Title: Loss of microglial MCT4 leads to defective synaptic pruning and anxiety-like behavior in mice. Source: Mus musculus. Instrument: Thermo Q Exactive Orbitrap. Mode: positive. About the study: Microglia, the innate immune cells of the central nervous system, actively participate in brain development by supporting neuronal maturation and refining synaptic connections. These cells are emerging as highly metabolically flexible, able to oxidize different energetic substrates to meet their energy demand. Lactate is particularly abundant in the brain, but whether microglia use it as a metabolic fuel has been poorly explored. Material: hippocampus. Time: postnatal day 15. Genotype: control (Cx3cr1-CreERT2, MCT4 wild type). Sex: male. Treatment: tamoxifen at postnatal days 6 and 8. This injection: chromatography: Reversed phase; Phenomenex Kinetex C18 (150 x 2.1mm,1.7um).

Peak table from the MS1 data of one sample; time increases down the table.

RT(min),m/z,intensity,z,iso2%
3.51,148.097,2.0e3,-,-
3.52,105.954,3.0e4,-,-
3.52,144.988,1.2e4,-,-
3.52,789.526,8.0e3,-,-
3.52,84.619,6.6e3,-,-
3.52,796.077,5.0e3,-,-
3.52,90.065,3.6e3,-,-
3.52,388.306,3.2e3,-,-
3.52,397.325,2.4e3,-,-
3.52,667.607,2.0e3,-,-
3.54,80.948,8.2e4,-,-
3.54,122.925,3.8e4,-,-
3.54,79.990,3.0e4,-,-
3.54,84.057,1.2e4,-,-
3.54,106.951,1.1e4,-,-
3.54,124.923,6.0e3,-,-
3.54,174.938,5.9e3,-,-
3.54,190.912,5.9e3,-,-
3.54,81.988,4.4e3,-,-
3.54,413.266,4.0e3,-,-
3.54,105.047,3.6e3,-,-
3.54,391.284,3.1e3,-,-
3.54,383.331,2.6e3,-,-
3.54,70.065,2.0e3,-,-
3.55,110.522,2.7e3,-,-
3.56,393.298,8.7e4,1,-
3.56,87.062,2.7e3,-,-
3.57,409.272,1.1e4,-,-
3.57,144.989,1.0e4,-,-
3.57,371.316,9.9e3,-,-
3.57,344.280,6.8e3,-,-
3.57,324.244,5.1e3,-,-
3.57,426.823,4.0e3,-,-
3.57,173.079,4.0e3,-,-
3.57,611.185,2.5e3,-,-
3.57,742.533,2.4e3,-,-
3.57,144.994,2.3e3,-,-
3.57,382.324,2.2e3,-,-
3.58,74.071,6.2e4,-,-
3.59,71.061,2.5e3,-,-
3.59,242.284,1.1e4,-,-
3.59,366.374,7.6e3,-,-
3.59,340.358,4.8e3,-,-
3.59,90.065,3.6e3,-,-
3.59,156.042,3.5e3,-,-
3.59,807.069,3.2e3,-,-
3.59,170.089,3.2e3,-,-
3.59,610.185,3.1e3,-,-
3.59,785.085,2.7e3,-,-
3.59,381.330,2.6e3,-,-
3.59,754.567,2.5e3,-,-
3.59,365.321,2.1e3,-,-
3.59,148.994,2.1e3,-,-
3.59,224.128,2.0e3,-,-
3.60,140.082,1.9e4,-,-
3.60,179.093,1.2e4,-,-
3.61,809.083,2.3e3,-,-
3.61,859.603,2.2e3,-,-
3.62,153.139,2.1e5,-,-
3.62,86.097,2.9e4,-,-
3.62,401.342,1.8e4,1,-
3.62,312.326,3.5e3,-,-
3.62,478.836,3.2e3,-,-
3.62,286.311,2.8e3,-,-
3.62,919.547,2.2e3,-,-
3.62,719.543,2.1e3,-,-
3.63,104.107,8.5e4,-,-
3.63,103.955,4.4e4,-,-
3.63,798.542,2.6e4,1,-
3.63,258.900,9.8e3,-,-
3.63,304.285,9.3e3,1,-
3.63,86.950,6.9e3,-,-
3.63,290.847,6.6e3,-,-
3.63,848.558,6.3e3,1,-
3.63,354.319,5.1e3,-,-
3.63,857.587,4.6e3,-,-
3.63,375.215,4.3e3,-,-
3.63,354.286,4.0e3,-,-
3.63,494.810,3.6e3,-,-
3.63,155.155,3.6e3,-,-
3.63,132.048,3.6e3,-,-
3.63,410.848,3.2e3,-,-
3.63,87.062,2.9e3,-,-
3.63,81.617,2.9e3,-,-
3.63,866.531,2.9e3,-,-
3.63,276.872,2.7e3,-,-
3.63,342.861,2.6e3,-,-
3.63,90.177,2.2e3,-,-
3.64,170.097,4.3e5,-,-
3.64,84.044,7.1e4,-,-
3.64,342.337,1.2e4,-,-
3.64,358.217,6.8e3,-,-
3.64,368.353,5.1e3,-,-
3.64,643.589,3.5e3,-,-
3.64,860.613,2.6e3,1,-
3.64,442.797,2.5e3,-,-
3.64,381.316,2.3e3,-,-
3.64,384.348,2.3e3,-,-
3.64,125.083,2.2e3,-,-
3.64,126.022,2.1e3,-,-
3.65,206.886,5.5e3,-,-
3.65,132.056,2.1e3,-,-
3.65,69.045,1.8e5,-,-
3.65,100.063,5.8e3,-,-
3.65,94.053,2.0e3,-,-
3.66,80.948,6.9e4,-,-
3.66,83.058,1.0e4,-,-
3.66,551.633,2.3e3,-,-
3.66,101.068,2.3e3,-,-
3.67,146.981,5.2e5,-,-
3.67,110.020,3.7e4,-,-
3.67,122.925,3.4e4,-,-
3.67,103.955,3.4e4,-,-
3.67,79.990,3.3e4,-,-
3.67,152.022,7.4e3,-,-
3.67,190.912,6.5e3,-,-
3.67,115.070,5.0e3,-,-
3.67,702.214,4.9e3,-,-
3.67,105.048,2.9e3,-,-
3.68,144.989,6.9e3,-,-
3.68,87.061,2.9e3,-,-
3.68,406.330,2.8e3,-,-
3.68,821.590,2.7e3,-,-
3.70,80.948,4.6e4,-,-
3.71,367.336,2.1e3,-,-
3.71,338.342,7.2e4,1,-
3.71,84.044,6.0e4,-,-
3.71,84.911,2.2e3,-,-
3.72,172.153,5.6e3,-,-
3.72,90.065,4.8e3,-,-
3.72,179.064,3.4e3,-,-
3.72,457.277,2.0e3,-,-
3.72,252.175,2.0e3,-,-
3.73,140.082,2.6e4,-,-
3.73,81.617,2.5e3,-,-
3.74,510.784,2.5e3,-,-
3.74,719.542,2.5e3,-,-
3.74,369.429,2.1e3,-,-
3.75,74.071,5.5e4,-,-
3.75,752.558,2.9e4,1,-
3.75,750.544,2.2e4,1,-
3.75,772.526,1.6e4,-,-
3.75,786.506,8.0e3,-,-
3.75,796.583,7.5e3,2,-
3.75,258.900,7.1e3,-,-
3.75,745.558,6.4e3,-,-
3.75,550.629,5.8e3,-,-
3.75,837.619,5.8e3,-,-
3.75,848.560,5.8e3,-,-
3.75,800.550,5.3e3,-,-
3.75,795.070,5.0e3,-,-
3.75,816.551,4.2e3,-,-
3.75,779.578,3.6e3,-,-
3.75,855.572,3.0e3,-,-
3.75,92.507,2.8e3,-,-
3.76,792.555,3.1e4,1,-
3.76,724.528,3.1e4,1,-
3.76,771.576,1.1e4,2,-
3.76,808.077,6.7e3,-,-
3.76,770.061,5.1e3,-,-
3.76,839.635,4.3e3,-,-
3.76,805.558,3.9e3,-,-
3.76,707.542,3.7e3,-,-
3.76,759.071,3.1e3,-,-
3.76,98.071,2.8e3,-,-
3.78,782.567,6.8e5,-,-
3.78,176.144,6.8e5,-,-
3.78,350.115,5.0e5,-,-
3.78,194.118,4.9e5,-,-
3.78,108.081,4.5e5,-,-
3.78,81.045,4.0e5,-,-
3.78,148.112,3.2e5,-,-
3.78,97.076,2.9e5,-,-
3.78,165.114,2.8e5,-,-
3.78,810.600,2.7e5,-,-
3.78,95.060,2.5e5,-,-
3.78,734.569,2.4e5,-,-
3.78,806.569,1.7e5,-,-
3.78,86.096,6.3e5,-,-
3.78,219.033,6.2e5,-,-
3.78,501.806,4.0e5,-,-
3.78,339.904,2.8e5,-,-
3.78,400.342,2.5e5,-,-
3.78,88.112,2.0e5,-,-
3.78,354.932,1.5e5,-,-
3.79,98.014,6.8e5,-,-
3.79,112.967,6.5e5,-,-
3.79,286.892,6.4e5,-,-
3.79,223.015,4.9e5,-,-
3.79,505.749,3.7e5,-,-
3.79,407.824,3.1e5,-,-
3.79,481.721,2.4e5,-,-
3.79,178.006,2.4e5,-,-
3.79,298.274,2.3e5,-,-
3.79,98.961,6.9e5,-,-
3.79,359.818,6.5e5,-,-
3.79,408.759,6.0e5,-,-
3.79,132.032,5.9e5,-,-
3.79,161.995,5.9e5,-,-
3.79,433.819,5.8e5,-,-
